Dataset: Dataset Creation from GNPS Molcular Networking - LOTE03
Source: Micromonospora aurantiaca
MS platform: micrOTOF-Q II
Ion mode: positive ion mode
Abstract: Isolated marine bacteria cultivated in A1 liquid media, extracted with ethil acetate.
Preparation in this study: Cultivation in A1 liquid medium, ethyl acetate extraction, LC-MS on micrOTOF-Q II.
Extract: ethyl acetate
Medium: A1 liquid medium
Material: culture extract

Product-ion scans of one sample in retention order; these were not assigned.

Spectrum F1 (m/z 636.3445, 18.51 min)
mz,intensity
119.075,4
128.109,15
134.099,100
135.102,10
317.189,87
318.192,24
481.250,23
482.252,8

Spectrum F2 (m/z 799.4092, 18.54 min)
mz,intensity
134.099,10
480.254,100
481.256,65
482.255,16

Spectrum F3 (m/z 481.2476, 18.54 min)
mz,intensity
288.138,28
359.187,12
361.318,14
362.321,22
380.320,14
429.251,37
430.278,13
446.261,20
447.260,100
448.269,20

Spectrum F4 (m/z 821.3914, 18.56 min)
mz,intensity
313.127,33
314.128,16
368.197,30
369.199,12
474.241,100
475.245,60
661.316,17
662.322,13
807.375,12
821.392,81

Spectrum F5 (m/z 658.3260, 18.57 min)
mz,intensity
311.173,41
312.179,9
313.119,37
453.247,11
497.261,14
498.251,61
499.256,15
627.305,12
628.312,16
658.325,100

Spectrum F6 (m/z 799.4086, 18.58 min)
mz,intensity
134.100,13
480.254,100
481.255,65
482.255,17

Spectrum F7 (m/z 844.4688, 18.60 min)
mz,intensity
134.099,10
480.253,87
481.256,100
482.256,30
483.251,5

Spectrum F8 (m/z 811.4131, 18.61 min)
mz,intensity
361.189,19
416.220,17
467.233,60
468.233,33
480.255,100
706.369,18
793.396,43
794.400,77
795.398,23
811.408,23

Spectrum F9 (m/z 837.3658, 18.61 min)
mz,intensity
467.233,39
490.210,83
491.222,54
492.216,25
677.305,20
678.305,32
821.380,42
822.360,30
823.366,98
837.359,100

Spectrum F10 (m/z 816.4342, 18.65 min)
mz,intensity
134.099,27
135.102,6
480.255,100
481.256,88
482.257,27
483.259,4

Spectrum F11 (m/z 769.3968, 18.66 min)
mz,intensity
134.097,6
391.289,8
451.236,19
452.238,7
480.256,100
481.255,31
482.265,4

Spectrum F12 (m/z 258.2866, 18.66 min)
mz,intensity
93.077,14
95.082,22
99.052,27
106.077,23
111.056,16
159.068,21
214.989,7
256.051,11
256.134,15
256.299,100
